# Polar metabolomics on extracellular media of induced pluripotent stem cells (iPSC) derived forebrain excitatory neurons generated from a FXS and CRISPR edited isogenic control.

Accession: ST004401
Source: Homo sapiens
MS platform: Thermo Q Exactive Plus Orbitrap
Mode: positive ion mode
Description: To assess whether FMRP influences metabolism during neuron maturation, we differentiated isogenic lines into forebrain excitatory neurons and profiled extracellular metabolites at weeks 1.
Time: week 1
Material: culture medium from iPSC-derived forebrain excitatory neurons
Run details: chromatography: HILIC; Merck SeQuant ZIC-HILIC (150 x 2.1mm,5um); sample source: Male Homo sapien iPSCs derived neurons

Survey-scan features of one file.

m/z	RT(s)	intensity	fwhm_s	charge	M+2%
492.125	124	2.1e6	24	1	-
470.143	126	5.6e8	11	1	3
206.104	126	1.0e8	14	1	-
136.062	126	3.8e7	13	1	-
939.279	126	2.9e7	10	1	12
265.047	126	2.8e7	11	1	1
98.985	126	3.6e6	10	-	-
176.995	126	1.9e6	11	1	-
207.101	126	1.7e6	14	1	-
140.011	126	1.3e6	10	-	-
104.364	126	1.3e6	8	-	-
117.535	126	1.2e6	7	-	-
961.261	126	1.2e6	21	1	14
119.035	126	9.5e5	10	-	-
71.048	126	8.4e5	8	-	-
137.059	126	6.9e5	13	-	-
97.029	128	1.9e6	10	-	-
71.048	132	5.7e5	16	-	-
97.029	134	1.1e6	7	-	-
290.269	138	1.8e6	10	1	-
226.180	141	1.9e6	7	1	-
244.191	141	7.0e5	9	-	-
90.092	142	6.4e5	11	-	-
309.148	144	1.1e7	9	1	4
343.295	144	9.5e5	10	1	-
228.085	144	7.2e5	30	-	-
240.123	144	6.5e5	13	1	-
97.076	144	5.6e5	11	-	-
708.242	145	1.5e6	6	1	-
130.159	145	1.1e6	11	-	-
266.161	146	1.4e6	7	1	-
611.189	146	1.2e6	9	1	-
275.139	148	8.6e5	6	1	-
206.025	148	5.3e5	83	-	-
90.092	149	9.2e5	7	-	-
220.097	151	2.5e6	7	1	-
239.139	151	9.7e5	16	1	-
488.154	151	9.6e5	9	1	-
239.149	151	7.2e5	9	-	-
282.114	152	4.0e6	10	2	-
112.087	152	9.6e5	14	-	-
168.069	154	1.9e6	24	-	-
73.077	154	1.3e6	16	-	-
130.159	154	1.2e6	13	1	-
104.107	154	5.9e5	32	-	-
190.051	154	5.1e5	86	-	-
116.071	156	9.9e5	29	-	-
110.072	156	7.6e5	17	-	-
127.087	156	6.7e5	88	1	-
195.123	156	6.0e5	17	-	-
124.087	156	5.9e5	69	1	-
118.086	158	1.4e7	47	-	-
74.097	158	5.9e6	30	-	-
88.076	158	3.4e6	46	-	-
97.076	158	1.2e6	16	-	-
112.087	158	1.1e6	9	-	-
130.123	158	6.8e5	149	1	12
86.097	158	5.2e5	112	-	-
114.092	159	9.9e6	13	1	-
400.101	161	8.6e7	42	1	2
194.085	161	8.6e5	63	-	-
799.196	161	6.8e5	39	1	10
422.083	162	1.6e6	52	-	-
214.091	162	6.5e5	69	-	-
267.145	162	5.8e5	22	-	-
130.159	165	1.1e6	14	-	-
116.071	166	9.7e5	42	-	-
338.146	169	7.3e6	26	1	-
168.069	171	2.0e6	11	-	-
97.076	171	1.2e6	16	-	-
130.159	171	1.1e6	19	-	-
112.087	171	1.0e6	13	-	-
111.092	171	5.7e5	43	1	-
73.077	172	1.7e6	23	-	-
154.072	177	4.1e6	7	-	-
90.092	181	1.0e6	7	-	-
224.114	182	3.9e7	19	1	-
154.072	182	5.2e6	13	1	-
74.097	182	4.7e6	24	-	-
73.077	182	1.7e6	37	-	-
225.111	184	7.5e5	17	1	-
123.055	185	1.1e6	6	-	-
90.092	188	9.7e5	13	-	-
186.112	192	2.5e6	136	1	-
355.063	192	1.3e6	16	1	-
97.076	192	1.1e6	17	-	-
130.159	195	1.1e6	10	-	-
74.097	197	4.7e6	11	-	-
123.055	198	4.8e7	14	1	-
168.069	199	1.9e6	13	-	-
172.097	199	1.7e6	35	1	-
97.076	199	1.1e6	6	-	-
95.061	199	7.6e5	65	1	-
127.123	199	5.7e5	29	-	-
220.108	199	5.4e5	23	1	-
112.087	202	1.1e6	33	-	-
470.143	204	3.4e6	6	1	-
341.127	205	4.9e6	40	1	4
167.093	205	2.8e6	16	1	-
130.159	211	1.2e6	16	-	-
95.061	211	7.5e5	12	-	-
72.081	211	5.6e5	22	-	-
168.069	212	1.6e6	7	-	-
178.123	220	2.9e7	56	1	1
73.077	220	1.8e6	6	-	-
95.061	220	8.4e5	9	-	-
91.055	220	7.3e5	58	-	-
111.092	220	6.1e5	108	-	-
168.069	221	1.6e6	92	-	-
97.076	221	1.4e6	27	-	-
112.087	221	1.1e6	17	-	-
113.108	221	6.9e5	118	1	-
83.061	221	6.0e5	91	-	-
113.071	221	5.4e5	85	-	-
134.060	223	5.7e5	6	-	-
121.040	225	1.4e7	19	1	-
139.050	225	7.9e6	16	1	-
73.077	225	1.5e6	16	-	-
90.092	225	1.1e6	43	-	-
93.045	225	7.3e5	20	-	-
72.081	225	6.3e5	30	-	-
74.097	227	5.1e6	17	-	-
170.073	228	5.0e5	17	-	-
134.060	230	2.2e6	9	1	-
116.071	230	8.0e5	19	-	-
170.081	231	7.8e7	16	1	1
152.071	231	1.3e7	16	1	-
130.159	231	1.2e6	17	-	-
95.061	231	7.9e5	13	-	-
124.076	231	5.8e5	16	1	-
128.954	233	6.4e5	75	-	-
157.170	233	6.4e5	32	1	-
113.071	233	6.2e5	67	-	-
168.066	236	7.6e5	19	1	29
124.087	236	5.9e5	20	-	-
226.118	238	1.3e6	29	1	-
150.055	238	1.2e6	19	1	-
150.113	244	9.9e5	22	1	-
74.097	246	5.0e6	28	-	-
98.072	246	1.6e6	147	-	-
97.076	246	1.5e6	56	-	-
232.154	246	1.4e6	25	1	-
112.087	246	1.1e6	30	-	-
110.072	246	9.9e5	133	-	-
127.087	246	7.3e5	10	-	-
83.061	246	6.4e5	20	-	-
72.081	247	6.0e5	14	-	-
130.159	252	1.1e6	14	-	-
90.092	254	1.2e6	9	-	-
95.061	256	8.4e5	29	-	-
268.104	257	8.4e5	20	1	-
116.071	259	1.0e6	7	-	-
90.092	259	9.9e5	13	-	-
130.159	263	9.6e5	7	-	-
222.116	265	3.8e6	20	1	4
402.126	265	1.1e6	29	1	8
127.087	265	6.6e5	28	-	-
244.098	265	5.4e5	19	1	-
116.071	267	1.5e6	9	1	-
72.081	272	6.4e5	16	-	-
200.092	273	1.5e7	22	1	1
116.071	273	1.8e6	15	1	-
305.124	273	6.3e5	23	1	-
220.118	275	6.2e6	22	1	-
131.118	276	1.0e6	150	-	-
113.108	276	7.5e5	20	1	-
74.097	278	5.6e6	35	1	-
73.077	278	1.5e6	14	-	-
90.092	278	1.2e6	16	-	-
112.087	278	1.2e6	35	-	-
130.159	278	1.0e6	55	-	-
83.061	278	6.4e5	41	-	-
124.087	278	6.0e5	39	-	-
72.081	278	5.8e5	10	-	-
104.107	278	5.7e5	127	-	-
111.056	278	5.0e5	150	-	-
171.149	281	2.3e6	97	-	-
202.107	281	5.7e5	25	-	-
115.087	282	1.1e6	9	1	-
90.092	285	1.2e6	14	-	-
144.066	285	6.8e5	36	-	-
242.100	285	6.3e5	22	1	-
100.112	285	5.7e5	161	-	-
103.055	286	2.5e6	4	-	-
470.143	286	1.2e6	7	-	-
245.095	286	7.5e5	20	1	-
114.066	288	1.7e6	16	1	-
149.060	288	1.3e6	6	-	-
91.055	288	7.8e5	7	-	-
103.055	295	2.8e7	7	1	-
118.065	295	1.2e7	7	1	12
250.051	295	2.2e6	40	1	-
350.121	295	1.4e6	19	-	-
120.092	295	9.1e5	11	-	-
188.068	295	8.2e5	19	-	-
166.105	295	7.6e5	11	-	-
140.068	295	6.9e5	23	-	-
119.073	295	6.8e5	10	-	-
120.085	296	3.5e6	16	1	-
328.139	296	1.8e6	20	1	-
121.079	296	1.3e6	6	-	-
120.123	296	6.1e5	14	-	-
121.065	296	6.0e5	17	-	-
166.086	298	4.4e8	17	1	-
107.049	298	3.4e6	17	1	-
172.106	298	2.5e6	16	-	-
207.113	298	1.2e6	17	1	-
156.042	298	8.9e5	26	-	-
102.047	298	6.8e5	16	-	-
409.067	298	6.6e5	14	-	-
93.070	298	5.8e5	17	-	-
120.081	299	4.5e8	17	1	-
144.081	299	7.9e6	17	1	-
149.060	299	6.0e6	17	1	-
131.049	299	4.9e6	14	1	-
190.086	299	4.0e6	17	1	-
91.055	299	3.3e6	14	-	-
210.050	299	2.3e6	19	1	-
126.101	299	2.1e6	14	-	-
387.084	299	9.2e5	11	1	35
268.133	299	7.0e5	21	1	-
148.076	299	5.8e5	14	-	-
121.084	301	3.9e7	17	1	-
167.083	301	1.9e6	16	1	-
166.077	301	1.3e6	20	-	-
105.070	301	7.6e5	21	-	-
418.112	301	7.5e5	24	1	-
166.110	301	6.4e5	11	-	-
369.112	301	5.5e5	17	-	-
77.039	301	5.3e5	13	-	-
166.079	302	2.9e6	17	-	-
120.077	302	2.9e6	13	-	-
120.088	302	5.7e5	16	-	-
166.098	302	5.5e5	16	-	-
213.098	305	1.7e6	53	1	-
137.046	305	1.4e6	6	-	-
121.078	305	1.2e6	7	-	-
212.095	309	1.9e7	56	-	-
214.091	309	9.8e5	56	-	-
294.155	309	9.0e5	24	-	-
234.077	311	5.3e6	44	1	-
194.085	311	9.2e5	40	1	-
330.060	312	2.0e6	17	1	-
112.087	312	7.4e5	7	-	-
104.071	315	1.1e6	37	1	-
112.051	315	9.5e5	16	-	-
137.046	316	8.1e6	14	1	-
159.028	316	2.2e6	19	1	-
276.196	316	9.8e5	32	1	-
72.081	316	6.6e5	47	-	-
86.097	319	5.9e6	6	-	-
118.086	321	1.7e7	157	-	-
88.076	321	2.9e6	146	-	-
98.072	321	1.3e6	27	1	-
194.118	321	1.2e6	196	-	-
124.087	321	8.7e5	7	-	-
113.108	321	7.6e5	34	-	-
171.113	322	3.9e6	196	-	-
73.077	322	9.3e5	27	-	-
87.100	324	1.2e6	7	-	-
174.076	324	1.1e6	16	1	-
190.107	326	5.8e5	29	-	-
116.071	328	1.4e6	27	1	-
139.119	328	1.4e6	13	-	-
86.097	329	2.9e7	7	-	-
95.061	329	1.1e6	16	1	-
119.090	329	9.0e5	200	-	-
92.111	329	5.8e5	14	-	-
74.097	331	5.1e6	17	-	-
136.062	331	3.1e6	9	-	-
168.069	331	2.4e6	26	-	-
168.077	331	1.7e6	14	-	-
224.128	331	1.6e6	143	-	-
144.102	331	5.2e5	19	-	-
124.087	332	3.3e6	11	1	-
130.159	332	9.6e5	16	-	-
975.383	334	6.7e5	16	-	-
198.087	336	3.7e6	13	1	-
450.193	336	1.6e6	13	1	-
284.163	336	1.1e6	17	-	-
239.068	336	1.0e6	6	-	-
239.148	336	6.1e5	8	-	-
204.123	338	1.3e6	18	-	-
88.076	339	1.7e6	24	-	-
99.091	339	7.2e5	7	-	-
953.401	339	7.0e5	18	-	-
239.122	341	2.5e6	18	-	-
132.096	341	1.1e6	8	-	-
477.204	342	1.1e8	18	1	8
240.104	342	5.3e6	14	-	-
86.094	342	9.2e5	10	-	-
152.037	342	7.3e5	20	-	-
239.106	343	1.0e9	18	1	4
87.100	343	7.3e6	8	1	-
715.303	343	3.9e6	18	1	19
99.091	345	8.6e5	6	-	-
221.095	345	6.4e5	13	-	-
132.086	345	5.8e5	6	-	-
239.226	346	1.0e6	16	-	-
86.097	348	2.0e8	10	1	-
133.105	348	1.9e7	17	1	-
370.200	348	1.7e7	17	1	5
239.082	348	1.3e6	11	-	-
173.128	348	9.0e5	21	-	-
132.102	349	2.9e8	18	1	-
87.100	349	1.2e7	11	-	-
92.037	349	5.0e5	27	-	-
86.094	351	1.4e6	18	-	-
86.100	351	1.2e6	6	-	-
132.097	352	1.9e6	16	-	-
133.099	352	1.2e6	17	-	-
80.050	352	1.0e6	20	-	-
87.094	352	7.2e5	16	-	-
86.089	352	6.4e5	7	-	-
132.117	352	5.7e5	13	-	-
79.042	352	5.5e5	23	-	-
146.060	353	1.6e6	7	-	-
132.106	353	1.5e6	17	-	-
132.088	353	5.8e5	14	-	-
86.090	353	5.0e5	14	-	-
533.124	355	7.6e5	33	1	63
86.097	356	1.3e8	7	1	-
104.053	356	4.0e6	8	1	5
388.157	356	1.1e6	13	-	-
150.058	358	3.0e7	14	1	5
133.032	358	1.1e7	14	1	5
133.105	358	1.0e7	6	-	-
443.196	358	7.7e6	11	1	4
737.285	358	2.7e6	13	1	14
102.055	358	6.4e5	17	-	-
138.049	358	6.1e5	11	-	-
499.187	359	4.8e6	13	1	8
118.065	359	1.6e6	9	-	-
156.072	359	1.4e6	14	-	-
297.159	359	5.9e5	16	-	-
188.071	360	7.3e7	14	1	1
86.097	360	6.4e7	7	1	-
205.097	360	4.4e7	14	1	-
104.053	360	3.8e6	10	-	-
88.076	360	2.2e6	6	-	-
132.081	360	1.3e6	14	1	-
170.060	360	7.0e5	13	1	-
146.060	362	3.5e6	13	1	-
159.092	362	2.0e6	16	1	-
144.081	362	1.8e6	13	1	-
261.088	363	1.1e7	17	1	5
277.062	363	2.5e6	17	1	9
130.159	363	1.7e6	11	1	-
472.176	363	5.4e5	14	1	-
283.070	365	8.3e5	16	1	-
127.087	366	9.4e5	20	-	-
95.061	366	7.3e5	14	-	-
172.097	368	5.7e5	42	-	-
139.050	369	1.2e7	13	1	-
280.139	369	1.1e6	20	-	-
138.055	369	7.4e5	14	-	-
144.066	369	5.7e5	40	-	-
74.097	372	4.2e6	17	-	-
73.077	372	6.0e5	22	-	-
131.118	373	4.0e6	37	1	-
147.113	373	1.2e6	37	-	-
104.071	373	1.2e6	45	-	-
95.061	373	8.0e5	12	1	-
98.072	373	7.1e5	16	1	-
88.076	375	2.9e6	26	1	-
276.196	376	1.0e6	37	-	-
123.040	376	5.7e5	30	-	-
112.051	376	5.5e5	17	-	-
232.118	378	1.3e6	32	1	-
113.108	379	1.2e6	49	-	-
169.076	379	5.7e5	29	-	-
130.086	381	5.1e5	23	-	-
72.081	382	2.4e6	7	-	-
136.062	384	2.5e6	22	1	-
127.087	384	1.1e6	25	-	-
186.112	384	9.0e5	35	-	-
115.087	384	8.5e5	37	-	-
95.061	384	8.3e5	7	-	-
98.072	384	8.0e5	10	-	-
125.071	384	7.4e5	39	-	-
107.061	384	7.0e5	40	-	-
112.087	384	6.6e5	43	1	-
73.077	384	6.2e5	14	-	-
97.076	384	5.6e5	30	-	-
111.092	384	5.0e5	37	-	-
130.159	385	1.2e6	33	-	-
111.056	385	5.6e5	37	-	-
214.091	386	1.0e6	52	-	-
152.057	386	5.7e5	17	1	-
206.104	388	1.2e6	43	-	-
72.081	389	5.3e7	6	-	-
171.113	389	3.3e6	53	1	-
194.085	389	8.2e5	52	-	-
174.039	389	6.8e5	9	-	-
168.069	391	2.3e6	27	-	-
213.098	391	1.6e6	53	-	-
239.106	392	5.4e7	6	1	5
86.097	392	1.6e7	9	-	-
261.088	392	6.3e6	6	1	5
120.081	392	2.3e6	7	-	-
